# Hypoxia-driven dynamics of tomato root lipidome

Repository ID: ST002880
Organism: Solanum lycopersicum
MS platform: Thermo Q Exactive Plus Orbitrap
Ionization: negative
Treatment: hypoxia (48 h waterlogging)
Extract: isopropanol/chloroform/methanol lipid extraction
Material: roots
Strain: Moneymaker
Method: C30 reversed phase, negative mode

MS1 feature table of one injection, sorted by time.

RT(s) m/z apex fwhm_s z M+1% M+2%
1626 165.0399 2.1e5 7 - - -
1626 223.0280 1.4e5 7 - - -
1626 285.0654 6.9e4 8 - - -
1626 359.0842 6.6e4 7 - - -
1628 683.6350 1.4e5 7 - - -
1630 112.9458 1.9e5 26 - - -
1635 929.7455 2.2e5 6 1 65 -
1636 224.8799 3.4e5 11 - - -
1636 218.8774 3.2e5 115 - - -
1636 239.0595 2.8e5 6 - - -
1636 188.8870 2.4e5 8 - - -
1636 313.0787 2.1e5 6 - - -
1636 165.0400 1.6e5 6 - - -
1636 264.9345 1.4e5 8 - - -
1636 223.0280 9.7e4 10 - - -
1638 112.9809 1.9e5 16 - - -
1641 112.9800 2.1e5 60 - - -
1641 112.9975 6.8e4 21 - - -
1643 929.7455 2.2e5 8 1 59 24
1643 598.1913 8.2e4 112 - - -
1643 159.0289 5.8e4 286 - - -
1644 198.8803 8.1e4 15 - - -
1646 145.0495 4.5e5 88 - - -
1646 319.8728 2.0e5 115 - - -
1646 697.6511 1.6e5 5 - - -
1646 190.8795 9.2e4 119 - - -
1646 268.8757 6.2e4 52 - - -
1651 246.8524 1.4e5 65 - - -
1651 250.8471 8.2e4 81 - - -
1652 239.0595 3.0e5 6 - - -
1652 313.0787 1.9e5 6 - - -
1652 165.0399 1.7e5 6 - - -
1652 223.0280 1.1e5 6 - - -
1652 359.0841 7.0e4 11 - - -
1652 285.0655 5.8e4 8 - - -
1654 105.0179 5.0e4 431 - - -
1656 112.9448 1.9e5 31 - - -
1661 248.8493 1.6e5 94 - - -
1664 138.0184 3.4e5 8 - - -
1664 711.6658 6.7e4 10 - - -
1665 112.9976 8.0e4 44 - - -
1667 134.8934 3.3e5 166 - - -
1667 136.8904 1.2e5 34 - - -
1667 194.8775 1.2e5 106 - - -
1667 192.8779 6.9e4 21 - - -
1669 228.9055 1.6e5 120 - - -
1674 957.7765 4.8e5 7 1 68 -
1674 193.8787 9.8e4 107 - - -
1677 113.0234 2.2e5 11 - - -
1680 146.9224 9.9e4 13 - - -
1680 162.8873 5.5e4 102 - - -
1683 112.9444 1.7e5 8 - - -
1685 280.8984 2.1e5 123 - - -
1685 195.8788 6.2e4 101 - - -
1687 248.9737 7.3e4 16 - - -
1688 983.7920 2.3e5 16 1 63 -
1690 146.9225 1.1e5 19 - - -
1690 321.8698 6.8e4 96 - - -
1691 157.8999 8.8e4 39 - - -
1695 226.9628 5.0e4 49 - - -
1696 196.8783 1.6e5 125 - - -
1698 112.9804 2.1e5 81 - - -
1701 997.8078 1.6e5 6 1 88 23
1701 355.0737 7.1e4 107 - - -
1703 248.9709 6.7e4 20 - - -
1706 985.8076 3.6e5 10 1 63 -
1706 294.9503 1.8e5 115 - - -
1709 112.9809 2.1e5 28 - - -
1709 480.1635 1.9e5 140 - - -
1709 146.9224 8.7e4 8 - - -
1709 753.7136 8.5e4 7 - - -
1709 248.9496 6.6e4 16 - - -
1711 478.1631 1.4e5 146 - - -
1713 112.9977 8.0e4 32 - - -
1714 250.9646 1.5e5 107 - - -
1714 161.8885 6.4e4 54 - - -
1716 116.9195 3.2e5 139 - - -
1716 112.9808 1.7e5 8 - - -
1716 320.0599 1.1e5 107 - - -
1717 146.9648 1.6e5 195 - - -
1717 293.0492 1.4e5 70 - - -
1717 129.9745 1.1e5 102 - - -
1717 286.0270 8.8e4 97 - - -
1717 103.9751 5.7e4 101 - - -
1717 396.8911 5.3e4 37 - - -
1717 649.6504 5.2e4 71 1 62 -
1719 144.0266 1.8e5 125 - - -
1719 248.9737 9.3e4 50 - - -
1719 146.9224 8.7e4 23 - - -
1719 272.0195 8.2e4 93 - - -
1721 213.9102 1.3e5 179 - - -
1724 138.0185 4.1e5 130 - - -
1726 211.8456 5.0e4 57 - - -
1727 112.9808 2.2e5 10 - - -
1727 112.9451 2.1e5 34 - - -
1727 483.1634 7.2e4 132 - - -
1729 112.9976 8.4e4 15 - - -
1732 134.0460 7.2e4 184 - - -
1732 248.8330 6.7e4 54 - - -
1734 384.9354 4.5e5 91 - - -
1734 481.1619 4.1e5 151 1 24 -
1734 479.1613 3.1e5 166 - - -
1734 113.0242 1.3e5 18 - - -
1734 248.9709 6.2e4 21 - - -
1735 288.8649 4.0e5 482 - - -
1735 520.9099 5.3e4 83 - - -
1737 677.6816 7.4e4 31 - - -
1737 279.0722 7.2e4 83 - - -
1737 234.9236 7.2e4 89 - - -
1739 285.0316 7.1e4 120 - - -
1740 314.0972 1.1e5 140 - - -
1742 254.8754 5.3e4 99 - - -
1745 112.9802 2.2e5 31 - - -
1745 477.1614 1.8e5 138 - - -
1747 113.0231 2.9e5 18 - - -
1747 249.0876 6.6e4 36 - - -
1748 264.9345 2.6e5 274 - - -
1748 292.8679 2.5e5 428 - - -
1748 255.8221 1.6e5 91 - - -
1748 248.9466 9.0e4 83 - - -
1748 256.8749 8.3e4 128 - - -
1748 112.9976 7.8e4 19 - - -
1748 224.9988 6.1e4 62 - - -
1748 408.1722 6.0e4 62 - - -
1750 170.9433 2.1e5 219 - - -
1751 112.9457 2.0e5 37 - - -
1751 485.1650 8.1e4 140 - - -
1751 248.8345 6.0e4 34 - - -
1751 260.8777 5.6e4 60 - - -
1753 206.8502 4.1e5 311 - - -
1753 287.8662 3.9e5 503 - - -
1753 112.9805 2.2e5 23 - - -
1753 146.9223 5.2e4 24 - - -
1753 112.9913 5.0e4 71 - - -
1755 211.8502 2.6e5 220 - - -
1755 289.8663 2.3e5 446 - - -
1756 284.8671 3.7e5 444 - - -
1756 258.8757 1.2e5 143 - - -
1756 252.8770 9.1e4 128 - - -
1758 112.9803 2.1e5 24 - - -
1760 112.9976 8.0e4 29 - - -
1761 248.9738 7.4e4 16 - - -
1763 208.8482 3.7e5 285 - - -
1763 286.8654 2.2e5 485 - - -
1763 213.8466 1.1e5 188 - - -
1764 212.8452 9.5e4 248 - - -
1766 179.8594 8.8e4 63 - - -
1766 705.7132 5.7e4 37 - - -
1768 257.8190 1.8e5 112 - - -
1769 176.8582 1.1e5 172 - - -
1769 182.8607 9.0e4 198 - - -
1771 214.8510 2.9e5 185 - - -
1771 180.8587 2.1e5 268 - - -
1771 467.4470 8.5e4 220 - - -
1776 113.0228 2.7e5 42 - - -
1776 259.8157 7.7e4 94 - - -
1777 248.9733 5.1e4 13 - - -
1781 178.8582 1.4e5 232 - - -
1782 216.8480 1.0e5 172 - - -
1782 179.8595 7.6e4 141 - - -
1782 537.5253 6.3e4 165 1 43 -
1784 209.8493 4.3e5 295 - - -
1784 179.8561 5.3e4 52 - - -
1786 210.8484 4.5e5 375 - - -
1787 416.2275 2.8e5 332 - - -
1787 112.9803 2.0e5 41 - - -
1789 111.0074 7.8e4 158 - - -
1790 397.3687 6.5e4 131 - - -
1792 112.9977 7.4e4 18 - - -
1792 196.8538 6.3e4 279 - - -
1795 369.2428 6.6e4 105 - - -
1799 211.8457 8.8e4 107 - - -
1799 257.8764 5.1e4 114 - - -
1800 119.9457 7.6e4 170 - - -
1802 174.8601 1.4e5 253 - - -
1802 509.4938 8.7e4 123 1 34 -
1802 201.0762 8.5e4 591 - - -
1802 425.4001 7.6e4 120 - - -
1802 193.8542 5.5e4 183 - - -
1803 481.4627 8.3e4 235 - - -
1803 128.0341 8.1e4 616 - - -
1805 112.9976 7.1e4 13 - - -
1807 214.8459 2.2e5 222 - - -
1807 523.5094 5.3e4 199 - - -
1808 112.9882 2.1e5 89 - - -
1808 177.8591 1.5e5 237 - - -
1808 180.8550 5.0e4 136 - - -
1810 113.0594 6.0e4 76 - - -
1812 138.0185 4.0e5 21 - - -
1812 439.4157 8.1e4 173 - - -
1812 112.9975 6.5e4 13 - - -
1813 453.4316 8.2e4 167 - - -
1813 369.1940 7.2e4 381 - - -
1815 145.0495 4.4e5 140 - - -
1818 112.9802 2.0e5 40 - - -
1820 138.0184 4.2e5 10 - - -
1820 295.1817 1.0e5 199 - - -
1821 113.0239 2.0e5 29 - - -
1821 395.1661 9.3e4 217 - - -
1821 172.9404 8.0e4 154 - - -
